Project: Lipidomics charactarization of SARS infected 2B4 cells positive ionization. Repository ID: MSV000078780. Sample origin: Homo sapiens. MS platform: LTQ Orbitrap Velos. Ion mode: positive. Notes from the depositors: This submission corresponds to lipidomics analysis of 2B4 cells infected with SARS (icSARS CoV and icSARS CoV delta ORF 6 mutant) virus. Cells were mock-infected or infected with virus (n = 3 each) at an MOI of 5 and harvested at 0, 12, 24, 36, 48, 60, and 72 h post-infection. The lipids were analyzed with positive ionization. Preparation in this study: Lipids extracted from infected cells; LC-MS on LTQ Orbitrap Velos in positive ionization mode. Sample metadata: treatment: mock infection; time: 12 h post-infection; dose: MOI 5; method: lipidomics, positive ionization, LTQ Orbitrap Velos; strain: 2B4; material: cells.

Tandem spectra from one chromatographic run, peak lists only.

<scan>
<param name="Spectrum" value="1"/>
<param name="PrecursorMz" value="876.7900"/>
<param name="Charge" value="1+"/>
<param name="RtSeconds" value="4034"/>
<mass>577.534 603.556 859.792 576.548 605.555 575.579 604.554 578.183 579.551</mass>
<intensity>999 421 197 151 146 117 71 47 40</intensity>
</scan>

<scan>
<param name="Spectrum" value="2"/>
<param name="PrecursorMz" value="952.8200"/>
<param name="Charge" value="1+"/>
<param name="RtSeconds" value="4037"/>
<mass>935.852 653.573 652.563 604.580 605.568 603.561 651.578 917.824</mass>
<intensity>999 342 291 216 197 91 77 50</intensity>
</scan>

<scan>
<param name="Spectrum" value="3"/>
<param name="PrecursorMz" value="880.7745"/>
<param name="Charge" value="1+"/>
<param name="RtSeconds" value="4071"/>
<mass>880.784 535.539 598.511 597.513 623.525 624.535 863.790 599.534 600.532 626.533 625.519 609.535 621.523 601.621 821.666 576.567 602.552 578.562 575.551 577.519 579.601 311.178</mass>
<intensity>999 276 230 193 182 170 141 133 126 69 61 47 29 26 24 21 20 17 14 14 14 13</intensity>
</scan>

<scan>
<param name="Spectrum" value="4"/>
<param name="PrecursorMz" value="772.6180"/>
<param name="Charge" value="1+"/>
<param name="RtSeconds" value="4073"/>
<mass>184.000 631.575 729.490 772.608 754.605 730.627 195.014 600.448 433.248</mass>
<intensity>999 222 127 86 51 42 35 31 30</intensity>
</scan>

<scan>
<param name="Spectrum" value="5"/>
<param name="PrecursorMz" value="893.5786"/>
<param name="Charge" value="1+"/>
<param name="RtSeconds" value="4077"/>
<mass>519.509 501.514 339.925 876.566 611.473 875.902 520.112</mass>
<intensity>999 673 92 67 36 35 31</intensity>
</scan>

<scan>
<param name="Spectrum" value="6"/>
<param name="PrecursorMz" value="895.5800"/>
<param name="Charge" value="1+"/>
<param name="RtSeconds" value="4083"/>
<mass>521.550 503.556 519.538 520.542 612.560 878.736 502.593 550.584 877.724 611.674 626.560 625.606 613.534 810.678 565.616 340.002 342.035 549.593 340.957 635.608 639.568 624.677</mass>
<intensity>999 686 602 377 313 282 248 188 179 177 153 141 131 82 80 77 73 68 64 58 54 47</intensity>
</scan>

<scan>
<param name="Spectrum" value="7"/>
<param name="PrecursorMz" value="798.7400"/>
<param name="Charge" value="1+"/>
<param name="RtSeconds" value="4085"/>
<mass>525.498 524.511 553.512 552.548 523.533 551.548 496.475 497.479 526.116</mass>
<intensity>999 961 710 559 301 138 61 57 34</intensity>
</scan>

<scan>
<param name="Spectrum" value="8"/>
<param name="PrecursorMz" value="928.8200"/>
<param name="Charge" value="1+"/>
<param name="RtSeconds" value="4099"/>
<mass>911.813 578.533 629.561 579.531 655.570 628.563 654.570 893.815 577.545 627.547 604.538 605.540</mass>
<intensity>999 167 156 152 134 119 98 68 61 49 45 41</intensity>
</scan>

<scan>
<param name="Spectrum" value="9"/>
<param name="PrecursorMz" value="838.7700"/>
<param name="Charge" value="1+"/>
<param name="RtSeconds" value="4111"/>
<mass>565.521 564.526 539.508 538.509 579.537 552.523 553.513 578.543 551.509 563.523 593.550 537.494 821.776 550.503 592.562 653.568 566.513 567.542 577.566 536.487 524.497 525.504</mass>
<intensity>999 835 386 385 346 335 328 268 265 235 186 185 180 147 144 91 79 79 70 57 57 47</intensity>
</scan>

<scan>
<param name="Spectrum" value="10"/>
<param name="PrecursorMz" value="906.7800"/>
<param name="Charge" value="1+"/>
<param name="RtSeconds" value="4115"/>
<mass>906.771 650.516 649.494 606.518 607.613 889.797 605.539 624.578 574.535 622.520 625.574 623.485 600.499 604.614 573.469 628.594 599.562 603.723 847.579 821.427 626.568 651.629</mass>
<intensity>999 228 179 112 102 98 96 73 63 58 56 53 46 37 36 28 22 18 16 14 14 13</intensity>
</scan>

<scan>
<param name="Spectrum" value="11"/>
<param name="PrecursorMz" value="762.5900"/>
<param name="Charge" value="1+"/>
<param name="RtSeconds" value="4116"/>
<mass>184.005 185.027 577.532 186.028 378.269 621.643</mass>
<intensity>999 227 196 105 41 31</intensity>
</scan>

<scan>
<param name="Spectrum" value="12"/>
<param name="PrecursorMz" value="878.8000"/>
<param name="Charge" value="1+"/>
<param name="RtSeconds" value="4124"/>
<mass>579.521 578.553 605.554 604.553 861.781 577.555 603.553 580.237 550.524 551.516</mass>
<intensity>999 934 516 387 314 297 94 45 35 35</intensity>
</scan>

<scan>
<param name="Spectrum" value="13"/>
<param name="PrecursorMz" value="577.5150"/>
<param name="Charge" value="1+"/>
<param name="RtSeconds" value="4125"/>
<mass>577.508 265.211 239.182 321.235 247.178 313.230 503.502 135.030 149.051 151.087 123.055 137.056 163.091 165.094 221.154 121.042 303.273 297.234 237.208 293.302</mass>
<intensity>999 403 219 119 95 75 64 33 30 26 23 23 21 21 19 15 14 14 13 13</intensity>
</scan>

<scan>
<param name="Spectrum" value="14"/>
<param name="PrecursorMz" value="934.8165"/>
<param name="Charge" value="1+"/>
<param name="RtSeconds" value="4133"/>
<mass>934.823 652.598 589.600 651.547 917.844 650.641 626.623 675.642 624.575 654.592 649.616 653.585 629.665 674.583 625.632 630.646 648.585 283.087 623.510 916.817 677.642 603.635</mass>
<intensity>999 193 137 136 134 58 55 51 50 42 41 39 38 37 31 29 21 19 18 17 15 14</intensity>
</scan>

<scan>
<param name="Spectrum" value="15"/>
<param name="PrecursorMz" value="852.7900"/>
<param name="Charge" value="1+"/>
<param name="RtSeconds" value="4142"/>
<mass>579.545 578.569 552.550 553.536 577.591 551.563 835.816 607.574 550.570 606.580 834.766 524.521</mass>
<intensity>999 989 530 430 312 252 129 86 78 72 43 30</intensity>
</scan>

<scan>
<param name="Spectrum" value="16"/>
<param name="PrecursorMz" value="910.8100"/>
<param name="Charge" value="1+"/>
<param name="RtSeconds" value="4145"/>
<mass>650.535 910.799 626.548 654.534 580.540 892.771 282.995 628.650 625.582 579.549 627.553 313.205 653.616 893.829 649.512 651.490 314.184 565.554 606.578 369.264 564.612 287.224</mass>
<intensity>999 821 441 409 345 306 235 228 214 200 182 180 164 134 124 109 91 82 76 70 65 52</intensity>
</scan>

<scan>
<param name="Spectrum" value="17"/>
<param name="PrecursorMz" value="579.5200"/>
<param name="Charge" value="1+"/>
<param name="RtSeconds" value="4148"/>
<mass>266.231 239.189 267.225 265.212 240.188 248.218 505.513 247.199 314.252 322.245 241.201 249.178 323.273 165.108 151.124 315.257 321.271 137.074 313.277 135.067 504.601 221.186</mass>
<intensity>999 947 779 750 491 250 244 203 199 188 180 168 166 142 132 130 130 129 125 116 112 110</intensity>
</scan>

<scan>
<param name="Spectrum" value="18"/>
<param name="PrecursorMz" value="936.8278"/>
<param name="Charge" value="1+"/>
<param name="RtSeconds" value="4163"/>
<mass>919.791 676.579 652.616 589.612 653.625 654.561 591.670 282.953 651.624 606.640 677.589 637.643 630.655 918.808 313.286 580.674 629.601 579.667 314.296 605.710 625.737 892.787</mass>
<intensity>999 300 299 286 212 201 199 165 161 129 119 113 108 105 94 61 58 53 52 48 37 36</intensity>
</scan>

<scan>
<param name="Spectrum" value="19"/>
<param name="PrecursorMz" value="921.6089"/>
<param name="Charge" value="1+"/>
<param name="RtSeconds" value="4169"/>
<mass>547.562 529.569 639.561 625.555 339.938 904.763 653.643 611.593 903.960 590.634 603.657</mass>
<intensity>999 715 436 240 103 85 84 66 47 38 36</intensity>
</scan>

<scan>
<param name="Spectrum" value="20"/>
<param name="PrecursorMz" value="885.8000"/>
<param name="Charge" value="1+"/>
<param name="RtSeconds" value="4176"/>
<mass>868.823 538.549 537.521 612.583 601.547 867.830 611.575 564.547 603.544 626.614 629.607 628.547 625.648 885.804 563.540</mass>
<intensity>999 305 210 164 88 79 66 65 65 57 54 49 47 41 37</intensity>
</scan>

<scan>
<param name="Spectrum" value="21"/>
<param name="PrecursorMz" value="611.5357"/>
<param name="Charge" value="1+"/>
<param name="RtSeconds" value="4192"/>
<mass>356.029 355.033 295.233 281.223 369.255 357.006 593.807 371.214 325.223 225.169 313.228 307.244 263.295 269.086 141.073 297.302 351.325 595.115 199.153 155.069 267.092 169.162</mass>
<intensity>999 796 683 615 571 339 336 300 230 205 201 130 125 117 108 101 101 100 97 86 84 79</intensity>
</scan>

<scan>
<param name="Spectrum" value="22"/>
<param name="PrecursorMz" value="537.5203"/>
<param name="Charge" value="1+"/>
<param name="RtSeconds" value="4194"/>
<mass>520.139 281.170 225.184 504.159 521.116 519.290 239.211 155.107 282.194 297.326 263.298 141.145 169.148 505.116 123.051 307.292 183.101 308.334 137.115 309.271 99.132 290.346</mass>
<intensity>999 846 461 320 310 246 200 185 179 177 172 156 146 141 125 115 105 105 100 94 83 74</intensity>
</scan>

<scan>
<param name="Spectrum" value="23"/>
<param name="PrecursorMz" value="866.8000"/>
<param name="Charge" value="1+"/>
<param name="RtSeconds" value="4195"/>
<mass>593.583 592.587 579.563 566.565 567.574 578.566 565.553 564.558 849.802 591.559 581.579 552.549 580.569 553.544 577.560 607.591 606.612 563.533 551.548</mass>
<intensity>999 809 684 585 572 548 500 327 263 210 191 183 174 166 153 133 101 100 70</intensity>
</scan>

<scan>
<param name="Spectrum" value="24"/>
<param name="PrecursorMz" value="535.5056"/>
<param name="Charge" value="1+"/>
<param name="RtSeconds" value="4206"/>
<mass>519.123 281.160 307.246 503.106 526.976 289.258 225.161 237.215 517.341 219.131 255.168 155.194 135.037 263.321 518.341 295.249 123.155 299.254 269.322 127.096 141.078 149.157</mass>
<intensity>999 779 472 430 352 285 244 156 140 135 135 127 121 117 117 115 98 98 94 90 88 88</intensity>
</scan>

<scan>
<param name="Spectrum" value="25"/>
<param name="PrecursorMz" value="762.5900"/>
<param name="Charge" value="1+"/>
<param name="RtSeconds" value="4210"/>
<mass>184.021 185.030 577.588 186.039 378.344</mass>
<intensity>999 233 150 80 54</intensity>
</scan>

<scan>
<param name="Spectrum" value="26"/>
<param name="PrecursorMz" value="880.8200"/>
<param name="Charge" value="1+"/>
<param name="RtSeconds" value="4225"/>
<mass>607.574 579.563 606.609 578.578 581.570 580.566 577.578 605.590 863.857 552.554 553.540 551.556 608.257 635.624</mass>
<intensity>999 970 789 781 595 564 221 214 206 151 143 59 42 34</intensity>
</scan>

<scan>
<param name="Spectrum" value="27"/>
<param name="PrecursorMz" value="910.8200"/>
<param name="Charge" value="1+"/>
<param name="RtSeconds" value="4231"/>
<mass>628.593 626.578 627.570 625.561 650.547 606.591 565.653 654.608 893.902 600.550 604.700 283.008 599.561 653.627 649.588 629.549 605.603 651.552</mass>
<intensity>999 727 480 384 359 136 111 108 101 98 79 65 60 59 51 40 39 38</intensity>
</scan>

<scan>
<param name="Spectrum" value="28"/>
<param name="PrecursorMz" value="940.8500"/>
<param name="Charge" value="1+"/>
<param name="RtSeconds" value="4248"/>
<mass>923.899 922.868 656.652 593.634 613.661 591.581 592.617 659.627 639.633 655.548 640.675 653.605 343.357 684.658 600.568 628.834 657.755 619.641 529.281 275.180 641.598 683.615</mass>
<intensity>999 606 407 249 205 152 138 135 129 123 105 83 72 66 63 63 63 61 57 57 55 55</intensity>
</scan>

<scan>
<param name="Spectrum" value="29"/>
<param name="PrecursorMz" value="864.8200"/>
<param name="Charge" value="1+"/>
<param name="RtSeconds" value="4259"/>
<mass>591.550 565.534 577.516 847.775 563.577 579.541 590.658 551.564 564.517 605.579 593.691 578.599 589.493 846.457 607.621 566.382 619.660</mass>
<intensity>999 952 591 470 426 354 191 179 170 130 84 57 51 46 43 31 30</intensity>
</scan>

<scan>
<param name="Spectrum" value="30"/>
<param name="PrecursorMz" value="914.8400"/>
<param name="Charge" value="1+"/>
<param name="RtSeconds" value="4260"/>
<mass>897.903 914.827 896.832 630.645 629.627 654.606 587.564 631.572 608.613 607.708 659.589 641.660 593.596 283.049 566.626 658.715 653.579 615.718 565.673 613.635 632.724 591.694</mass>
<intensity>999 761 608 514 329 270 173 159 154 151 131 128 113 110 93 87 83 82 82 79 77 75</intensity>
</scan>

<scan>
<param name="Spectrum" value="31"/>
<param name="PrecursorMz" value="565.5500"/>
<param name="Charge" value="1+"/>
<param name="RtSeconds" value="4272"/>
<mass>309.317 281.257 308.328 253.210 155.103 548.416 239.238 547.478 307.370 169.153 141.160 225.212 290.266 183.161 325.341 263.312 283.309 282.264 197.144 299.348 151.174 127.149</mass>
<intensity>999 744 472 331 309 296 284 275 259 258 253 236 198 189 183 174 151 144 140 139 125 117</intensity>
</scan>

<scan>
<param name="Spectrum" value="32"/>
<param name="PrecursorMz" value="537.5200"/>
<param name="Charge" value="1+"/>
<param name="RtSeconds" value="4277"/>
<mass>281.219 520.180 225.140 537.520 297.234 263.250 521.100 141.056 155.084 169.139 504.089 519.267 239.177 127.123 282.098 183.195 253.241 505.120 309.276 257.314 123.042 151.096</mass>
<intensity>999 594 440 430 313 280 222 213 208 197 176 163 147 129 105 86 64 63 58 54 52 46</intensity>
</scan>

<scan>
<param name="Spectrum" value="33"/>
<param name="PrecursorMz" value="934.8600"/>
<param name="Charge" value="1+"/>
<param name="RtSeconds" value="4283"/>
<mass>635.602 634.601 633.615 917.842 607.582 606.573 661.623 632.596 578.553 579.539 660.640 605.600 577.538 550.521 631.571 551.533 604.566 689.656 659.598 688.746 663.640 662.648</mass>
<intensity>999 813 788 752 726 679 486 475 470 423 394 336 156 130 115 112 106 83 72 60 56 56</intensity>
</scan>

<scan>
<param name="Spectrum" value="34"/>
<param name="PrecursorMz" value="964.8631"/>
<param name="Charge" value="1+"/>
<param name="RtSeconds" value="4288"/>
<mass>964.876 619.636 947.921 682.683 681.592 708.716 626.508 625.625 680.741 598.609 654.682 599.606 600.496 707.692 679.573 946.840 710.743 709.619 683.751 684.728 597.534 660.642</mass>
<intensity>999 234 195 166 78 67 65 48 41 40 39 35 30 30 26 23 22 21 20 19 18 17</intensity>
</scan>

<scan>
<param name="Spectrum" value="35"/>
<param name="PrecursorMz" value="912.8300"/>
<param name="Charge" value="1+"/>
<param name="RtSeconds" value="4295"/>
<mass>628.565 652.553 656.627 630.677 655.628 602.564 283.028 627.651 684.694 895.886 601.556 565.615 574.501 629.601 651.675 894.662 606.730 683.783 650.817 599.524 653.312 670.282</mass>
<intensity>999 742 675 481 375 344 320 288 288 220 207 197 164 154 153 148 138 104 98 86 78 74</intensity>
</scan>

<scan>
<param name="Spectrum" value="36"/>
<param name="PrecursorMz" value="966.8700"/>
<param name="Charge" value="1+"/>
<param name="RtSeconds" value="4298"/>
<mass>949.962 621.595 620.651 619.668 949.066 636.658 667.683 710.652 313.274 626.655 682.682 931.888 635.665 680.672 591.638 693.751 654.867 695.776 653.516 684.727 721.937 683.690</mass>
<intensity>999 403 287 234 232 213 157 140 124 119 100 97 83 76 76 73 69 65 61 50 50 47</intensity>
</scan>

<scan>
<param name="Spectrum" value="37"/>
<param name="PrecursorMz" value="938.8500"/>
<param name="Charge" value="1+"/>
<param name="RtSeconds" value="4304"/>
<mass>938.860 656.610 654.676 655.639 626.614 593.682 653.545 628.650 921.922 682.617 600.623 684.669 625.653 627.549 678.662 681.662 599.653 591.650 683.713 633.828 634.693 605.482</mass>
<intensity>999 203 117 102 81 68 68 66 53 41 34 30 29 28 25 24 20 16 15 14 13 13</intensity>
</scan>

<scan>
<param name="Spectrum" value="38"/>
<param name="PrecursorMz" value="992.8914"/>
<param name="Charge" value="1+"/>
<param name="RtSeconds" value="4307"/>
<mass>975.904 645.669 693.747 974.887 647.528 646.639 635.665 705.824 651.864 692.423 719.787 624.496 717.292 958.085 856.698 653.737 709.745 314.334 385.340 735.733 636.542 843.704</mass>
<intensity>999 318 198 105 76 75 62 57 53 52 50 48 43 43 42 40 39 38 38 36 36 34</intensity>
</scan>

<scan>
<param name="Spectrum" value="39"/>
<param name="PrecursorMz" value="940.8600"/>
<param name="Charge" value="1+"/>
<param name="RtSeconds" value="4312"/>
<mass>923.970 595.650 594.721 922.807 656.704 591.675 593.767 628.509 655.622 619.769 855.931 639.849 658.651 641.410 538.278 600.645 636.725 755.452 905.806 605.745</mass>
<intensity>999 298 155 106 100 95 88 79 72 68 67 57 44 43 41 41 40 38 34 32</intensity>
</scan>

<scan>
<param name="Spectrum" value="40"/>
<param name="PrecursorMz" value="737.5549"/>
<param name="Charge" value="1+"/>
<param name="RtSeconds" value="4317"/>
<mass>263.234 663.585 719.416 720.614 184.115 423.462 475.456 378.232 664.980 265.248 509.502 371.368 215.127 591.598 601.617 519.426 695.566 354.265 639.717 438.422 377.320 677.449</mass>
<intensity>999 716 650 403 325 305 283 279 235 234 209 197 186 179 158 152 145 136 128 122 116 115</intensity>
</scan>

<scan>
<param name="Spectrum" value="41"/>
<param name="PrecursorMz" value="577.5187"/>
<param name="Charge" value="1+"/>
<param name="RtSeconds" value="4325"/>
<mass>577.526 265.201 239.173 321.238 247.163 503.467 313.216 135.032 165.142 237.181 149.150 151.169 221.149 163.091 137.047 568.875 295.297 123.068 303.326 341.270 121.045 309.369</mass>
<intensity>999 415 220 106 78 61 57 42 35 30 29 29 24 24 22 22 20 19 16 15 15 14</intensity>
</scan>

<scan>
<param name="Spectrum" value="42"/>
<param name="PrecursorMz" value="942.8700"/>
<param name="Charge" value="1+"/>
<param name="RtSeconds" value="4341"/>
<mass>942.873 925.920 659.598 660.712 643.664 594.655 686.866 924.860 641.810 615.751 640.824 672.734 702.938 631.602 593.543 882.834 658.699 596.504 655.514 897.654 595.724 591.833</mass>
<intensity>999 986 235 158 97 92 90 89 80 77 75 73 67 65 62 56 55 55 54 52 51 50</intensity>
</scan>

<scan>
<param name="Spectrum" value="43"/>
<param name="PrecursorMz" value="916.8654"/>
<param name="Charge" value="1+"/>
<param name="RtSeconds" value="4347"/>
<mass>617.603 899.938 660.832 898.933 643.739 593.765 856.720 881.684 840.723 603.646 876.442 661.625 632.772 900.695 678.822 563.570 575.629 283.987 906.753 831.688 691.697 633.578</mass>
<intensity>999 800 634 574 290 250 226 212 201 184 175 165 160 153 151 133 132 129 126 125 122 122</intensity>
</scan>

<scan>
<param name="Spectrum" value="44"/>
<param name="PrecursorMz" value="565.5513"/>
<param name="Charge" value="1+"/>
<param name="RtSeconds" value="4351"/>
<mass>309.285 253.228 291.264 281.307 169.129 239.186 297.265 155.141 183.132 141.109 197.147 548.413 263.241 211.138 325.341 113.063 547.456 308.371 123.166 137.116 267.327 257.285</mass>
<intensity>999 588 369 349 308 307 302 294 252 249 198 109 97 97 96 95 94 93 83 80 75 74</intensity>
</scan>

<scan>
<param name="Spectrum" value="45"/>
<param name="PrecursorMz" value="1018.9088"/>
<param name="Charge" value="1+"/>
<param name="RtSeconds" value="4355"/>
<mass>1018.897 1001.870 673.853 719.821 736.765 627.671 652.781 737.739 649.784 735.792 738.782 761.691 443.666 625.610 762.741 734.661 984.474 733.826 607.399 624.579 651.703 709.705</mass>
<intensity>999 655 424 155 113 64 61 54 51 49 49 48 38 35 32 31 30 27 24 23 23 23</intensity>
</scan>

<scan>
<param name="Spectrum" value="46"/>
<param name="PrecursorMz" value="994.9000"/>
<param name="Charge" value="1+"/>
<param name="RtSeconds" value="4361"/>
<mass>977.965 648.666 649.690 976.995 664.773 647.682 626.693 738.770 625.611 710.662 627.710 314.319 663.620 313.311 712.545 654.608 691.085 709.701 370.238 634.389 645.833 628.654</mass>
<intensity>999 400 314 279 270 198 198 158 130 121 111 90 76 63 60 58 55 55 54 52 44 43</intensity>
</scan>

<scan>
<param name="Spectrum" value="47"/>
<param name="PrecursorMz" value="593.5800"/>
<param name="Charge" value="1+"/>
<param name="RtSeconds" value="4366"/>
<mass>585.089 309.280 253.241 155.073 575.492 337.411 310.305 183.157 197.247 308.301 169.166 311.326 325.313 576.455 292.325 127.149 291.308 225.283 267.293 307.258 336.760 324.346</mass>
<intensity>999 789 396 276 273 264 248 236 219 205 194 175 149 146 143 120 120 109 103 100 96 84</intensity>
</scan>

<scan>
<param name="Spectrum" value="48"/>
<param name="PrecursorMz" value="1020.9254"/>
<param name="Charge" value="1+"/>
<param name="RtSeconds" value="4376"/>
<mass>1003.889 673.709 663.746 721.787 675.776 723.818 935.662 738.744 652.713 889.622 651.574 736.837 986.068 719.796</mass>
<intensity>999 284 134 96 68 50 47 43 40 35 34 32 32 30</intensity>
</scan>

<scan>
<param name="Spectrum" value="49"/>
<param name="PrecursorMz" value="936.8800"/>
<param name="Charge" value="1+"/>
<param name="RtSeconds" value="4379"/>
<mass>663.665 662.658 635.636 637.620 636.632 634.688 579.540 578.548 919.855 607.593 606.574 552.529 553.534 551.519 580.572 691.682 661.667 550.510 581.569 633.651 690.762 577.567</mass>
<intensity>999 786 712 600 525 521 439 409 360 353 328 267 251 224 211 193 165 159 151 129 125 123</intensity>
</scan>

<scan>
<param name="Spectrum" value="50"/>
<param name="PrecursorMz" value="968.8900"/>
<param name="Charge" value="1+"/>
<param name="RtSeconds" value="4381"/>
<mass>968.894 951.878 622.694 623.703 640.379 950.824 713.521 886.881 685.704 663.825 647.749 883.697 619.777 681.636 933.843 711.662 657.722 669.627 351.215 397.301 583.445 627.679</mass>
<intensity>999 987 231 222 171 119 118 97 92 90 87 85 79 79 66 64 57 56 55 54 53 50</intensity>
</scan>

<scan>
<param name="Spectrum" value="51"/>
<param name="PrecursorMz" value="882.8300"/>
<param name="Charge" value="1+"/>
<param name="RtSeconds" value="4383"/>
<mass>581.544 580.570 609.602 608.604 579.577 552.535 553.519 607.599 582.176 551.540</mass>
<intensity>999 960 593 448 268 160 143 111 48 46</intensity>
</scan>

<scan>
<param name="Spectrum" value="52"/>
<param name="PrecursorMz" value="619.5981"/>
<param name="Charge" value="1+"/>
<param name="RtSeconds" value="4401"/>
<mass>363.362 391.412 345.338 373.432 281.253 337.320 233.268 205.203 135.173 247.262 169.149 219.240 149.044 137.076 191.143 323.352 307.236 297.344 237.231 601.851 151.132 279.274</mass>
<intensity>999 575 514 320 115 87 80 79 78 76 72 72 71 70 66 65 64 64 59 59 57 57</intensity>
</scan>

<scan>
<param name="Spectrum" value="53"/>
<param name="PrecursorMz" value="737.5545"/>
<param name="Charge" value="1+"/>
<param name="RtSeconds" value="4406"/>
<mass>263.225 451.476 719.528 663.487 184.157 720.564 475.299 664.461 601.646 625.460 185.112 201.093 691.596 482.407 419.429 591.502 725.824 551.481 405.410 213.165 245.255 560.399</mass>
<intensity>999 944 742 709 490 384 357 355 348 197 170 152 151 147 136 132 123 123 112 111 110 107</intensity>
</scan>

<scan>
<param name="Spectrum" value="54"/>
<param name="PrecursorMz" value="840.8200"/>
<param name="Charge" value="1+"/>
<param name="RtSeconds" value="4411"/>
<mass>566.604 655.611 567.636 823.711 781.555 538.640 782.604 552.664 755.532 756.580 656.646 565.709 822.951 553.539 805.886 236.095 614.024 551.610 677.819 537.596 455.177 505.376</mass>
<intensity>999 978 714 595 367 358 263 230 200 196 190 180 160 159 158 154 111 107 106 104 104 101</intensity>
</scan>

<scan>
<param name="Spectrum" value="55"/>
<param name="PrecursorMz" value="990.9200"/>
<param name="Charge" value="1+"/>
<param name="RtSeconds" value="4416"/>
<mass>691.706 690.696 689.693 973.966 606.600 578.572 717.707 607.590 688.693 605.590 579.555 716.716 604.578 577.547 663.652 662.686 603.582 687.698 715.722 633.595 661.674 634.626</mass>
<intensity>999 802 614 463 426 370 370 357 322 299 284 264 196 138 85 82 78 76 54 41 40 33</intensity>
</scan>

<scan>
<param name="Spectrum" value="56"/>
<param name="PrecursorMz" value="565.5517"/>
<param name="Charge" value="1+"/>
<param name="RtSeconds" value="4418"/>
<mass>309.282 253.217 281.219 291.290 169.123 297.252 183.093 141.124 155.072 197.148 325.283 263.218 127.065 225.250 113.083 239.193 267.251 547.441 211.170 151.183 137.127 165.149</mass>
<intensity>999 551 521 361 346 316 295 264 264 223 191 177 163 159 116 111 103 93 89 76 59 50</intensity>
</scan>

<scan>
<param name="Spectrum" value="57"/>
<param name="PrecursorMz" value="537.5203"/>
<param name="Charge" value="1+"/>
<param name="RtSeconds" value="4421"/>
<mass>520.019 281.185 521.159 225.187 504.181 297.365 282.112 141.178 169.151 155.181 263.230 505.162 127.110 239.201 183.222 477.312</mass>
<intensity>999 552 317 242 203 120 107 90 84 76 65 64 59 53 49 36</intensity>
</scan>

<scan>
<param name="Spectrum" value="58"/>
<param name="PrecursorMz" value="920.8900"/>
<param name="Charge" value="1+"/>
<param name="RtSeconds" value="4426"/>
<mass>903.818 619.669 647.740 621.663 400.351 575.555 649.636 784.702 661.738 591.844 607.733 633.615 903.068 789.761 604.656 251.244 605.619 593.563 895.364 675.752 636.782 835.708</mass>
<intensity>999 843 794 498 497 494 489 454 426 369 351 345 315 302 273 264 253 243 215 210 197 196</intensity>
</scan>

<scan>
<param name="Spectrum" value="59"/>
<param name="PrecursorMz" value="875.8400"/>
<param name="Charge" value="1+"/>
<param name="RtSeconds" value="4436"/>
<mass>619.638 858.807 591.601 576.587 563.585 602.497 593.749 604.638 575.628 647.625 577.534 601.570 578.573 565.522 551.514 603.533 552.581 840.884 607.518 579.524 621.634</mass>
<intensity>999 291 268 266 215 160 149 142 125 123 95 79 76 67 55 50 37 33 32 31 31</intensity>
</scan>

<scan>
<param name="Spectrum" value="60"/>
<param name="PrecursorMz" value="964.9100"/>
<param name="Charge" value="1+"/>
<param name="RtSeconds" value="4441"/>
<mass>691.685 690.673 578.560 665.666 664.670 579.561 663.656 947.917 577.544 662.679 580.570 689.700 581.549 552.522 551.512 607.580 606.682 553.653 550.563 661.695 719.783 718.849</mass>
<intensity>999 748 739 694 619 606 425 259 241 234 170 167 135 118 90 90 85 81 57 49 46 34</intensity>
</scan>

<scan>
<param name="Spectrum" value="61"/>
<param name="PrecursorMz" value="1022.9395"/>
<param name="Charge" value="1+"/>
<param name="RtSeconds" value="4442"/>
<mass>1005.979 675.708 735.846 1004.983 723.788 676.400 737.763 677.706 721.728</mass>
<intensity>999 359 61 54 54 44 38 34 30</intensity>
</scan>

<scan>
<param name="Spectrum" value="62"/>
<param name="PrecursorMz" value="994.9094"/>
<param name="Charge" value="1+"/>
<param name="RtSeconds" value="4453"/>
<mass>649.715 977.935 712.761 710.695 625.681 626.581 909.646 711.748 737.786 714.776 627.614 597.827 600.652 716.744 609.774 598.614 713.919 910.736 738.652 709.513 283.243 959.800</mass>
<intensity>999 603 467 319 229 156 151 132 98 97 97 90 86 85 84 80 79 66 59 57 54 54</intensity>
</scan>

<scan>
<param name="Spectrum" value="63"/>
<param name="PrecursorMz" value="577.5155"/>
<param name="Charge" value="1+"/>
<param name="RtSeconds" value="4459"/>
<mass>265.194 239.178 321.240 247.196 313.220 503.470 135.056 237.195 151.069 165.079 149.141 123.062 137.042 568.950 221.217 163.073 121.059 521.544 177.224 559.543 266.002</mass>
<intensity>999 557 270 237 174 164 95 81 67 64 61 59 58 56 56 54 43 43 41 33 33</intensity>
</scan>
